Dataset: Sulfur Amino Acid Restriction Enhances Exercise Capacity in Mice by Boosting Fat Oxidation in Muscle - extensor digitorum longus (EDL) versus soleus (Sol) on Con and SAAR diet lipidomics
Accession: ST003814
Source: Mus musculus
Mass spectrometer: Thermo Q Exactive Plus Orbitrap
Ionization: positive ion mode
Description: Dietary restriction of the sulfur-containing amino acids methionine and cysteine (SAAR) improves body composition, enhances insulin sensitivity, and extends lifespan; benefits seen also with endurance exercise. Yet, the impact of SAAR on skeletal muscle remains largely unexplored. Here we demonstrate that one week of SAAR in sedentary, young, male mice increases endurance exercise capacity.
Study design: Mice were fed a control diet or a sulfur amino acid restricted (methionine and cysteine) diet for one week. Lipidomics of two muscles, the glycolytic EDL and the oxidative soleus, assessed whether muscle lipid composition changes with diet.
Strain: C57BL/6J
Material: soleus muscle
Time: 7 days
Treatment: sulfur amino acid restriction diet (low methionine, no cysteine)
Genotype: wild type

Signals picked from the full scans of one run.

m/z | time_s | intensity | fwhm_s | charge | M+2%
608.328 | 423 | 3.6e5 | 26 | - | -
277.216 | 423 | 3.0e5 | 24 | - | -
456.368 | 423 | 2.9e5 | 20 | - | -
383.279 | 423 | 2.7e5 | 13 | - | -
317.172 | 423 | 2.0e5 | 24 | - | -
900.801 | 423 | 2.0e5 | 92 | - | -
454.352 | 423 | 1.7e5 | 57 | - | -
570.400 | 423 | 1.3e5 | 47 | - | -
562.395 | 423 | 1.3e5 | 60 | - | -
614.426 | 423 | 1.2e5 | 48 | - | -
355.248 | 423 | 1.2e5 | 16 | - | -
368.316 | 423 | 1.1e5 | 10 | - | -
423.236 | 423 | 1.0e5 | 9 | - | -
755.426 | 423 | 1.0e5 | 19 | - | -
732.547 | 424 | 6.4e5 | 14 | 1 | -
428.337 | 424 | 2.6e5 | 73 | - | -
263.200 | 424 | 2.2e5 | 123 | - | -
353.232 | 424 | 1.8e5 | 64 | - | -
463.136 | 424 | 1.8e5 | 19 | - | -
365.231 | 424 | 1.5e5 | 44 | - | -
387.107 | 424 | 1.5e5 | 11 | - | -
369.263 | 424 | 1.2e5 | 19 | - | -
672.432 | 424 | 1.1e5 | 36 | - | -
363.156 | 425 | 5.8e5 | 24 | 1 | -
375.206 | 425 | 4.1e5 | 8 | - | -
441.154 | 425 | 3.0e5 | 21 | - | -
389.186 | 425 | 2.8e5 | 8 | - | -
263.164 | 425 | 2.3e5 | 31 | - | -
544.384 | 425 | 2.0e5 | 94 | - | -
872.770 | 425 | 1.6e5 | 64 | - | -
386.232 | 425 | 1.5e5 | 24 | - | -
388.305 | 425 | 1.4e5 | 7 | - | -
429.154 | 425 | 1.4e5 | 14 | - | -
658.473 | 425 | 1.2e5 | 10 | - | -
349.237 | 425 | 1.2e5 | 13 | - | -
407.204 | 425 | 1.0e5 | 11 | - | -
365.277 | 427 | 6.5e5 | 10 | - | -
271.205 | 427 | 4.6e5 | 27 | - | -
271.169 | 427 | 2.7e5 | 11 | - | -
794.453 | 427 | 2.0e5 | 62 | - | -
558.400 | 427 | 1.7e5 | 86 | - | -
253.195 | 427 | 1.7e5 | 8 | - | -
976.652 | 427 | 1.2e5 | 8 | 2 | -
272.258 | 427 | 1.2e5 | 11 | - | -
868.490 | 427 | 1.2e5 | 10 | - | -
392.227 | 427 | 1.1e5 | 16 | - | -
554.369 | 427 | 9.8e4 | 9 | - | -
281.174 | 428 | 3.8e5 | 16 | - | -
874.786 | 428 | 2.9e5 | 84 | - | -
345.274 | 428 | 2.9e5 | 14 | - | -
301.179 | 428 | 2.8e5 | 14 | - | -
394.178 | 428 | 2.3e5 | 20 | - | -
954.638 | 428 | 2.1e5 | 13 | 2 | -
657.112 | 428 | 1.8e5 | 10 | - | -
409.258 | 428 | 1.6e5 | 46 | - | -
588.411 | 428 | 1.5e5 | 83 | - | -
902.817 | 428 | 1.5e5 | 50 | - | -
426.285 | 428 | 1.3e5 | 40 | - | -
360.222 | 428 | 1.3e5 | 6 | - | -
575.334 | 430 | 6.6e5 | 7 | 1 | -
291.231 | 430 | 5.6e5 | 13 | 1 | -
315.135 | 430 | 4.8e5 | 10 | - | -
251.200 | 430 | 3.9e5 | 74 | - | -
910.612 | 430 | 3.8e5 | 10 | 2 | -
627.761 | 430 | 2.5e5 | 14 | 3 | -
613.086 | 430 | 2.5e5 | 13 | - | -
932.625 | 430 | 2.4e5 | 13 | 2 | -
342.300 | 430 | 2.2e5 | 8 | - | -
352.248 | 430 | 2.0e5 | 16 | - | -
344.243 | 430 | 1.9e5 | 23 | - | -
334.310 | 430 | 1.4e5 | 6 | - | -
497.236 | 430 | 1.3e5 | 20 | - | -
572.416 | 430 | 1.2e5 | 63 | - | -
538.322 | 430 | 1.2e5 | 10 | - | -
613.755 | 430 | 1.2e5 | 6 | - | -
642.437 | 431 | 2.7e5 | 11 | 3 | -
261.221 | 431 | 2.3e5 | 14 | - | -
384.347 | 431 | 2.3e5 | 10 | - | -
394.295 | 431 | 2.3e5 | 14 | - | -
259.169 | 431 | 2.2e5 | 18 | - | -
396.347 | 431 | 2.0e5 | 7 | - | -
598.411 | 431 | 1.9e5 | 16 | 3 | -
876.802 | 431 | 1.7e5 | 54 | - | -
323.185 | 431 | 1.6e5 | 20 | - | -
646.473 | 431 | 1.5e5 | 8 | - | -
901.805 | 431 | 1.4e5 | 53 | - | -
898.786 | 431 | 1.4e5 | 58 | - | -
300.203 | 431 | 1.4e5 | 6 | - | -
496.363 | 431 | 1.2e5 | 51 | - | -
298.346 | 432 | 5.8e5 | 10 | - | -
279.191 | 432 | 5.4e5 | 10 | - | -
267.174 | 432 | 3.8e5 | 11 | - | -
866.586 | 432 | 3.6e5 | 13 | 2 | -
844.573 | 432 | 3.4e5 | 14 | 2 | -
305.211 | 432 | 3.3e5 | 60 | - | -
888.599 | 432 | 3.1e5 | 14 | 2 | -
311.126 | 432 | 2.4e5 | 14 | - | -
526.280 | 432 | 2.3e5 | 13 | - | -
365.268 | 432 | 2.2e5 | 16 | - | -
498.379 | 432 | 2.0e5 | 74 | - | -
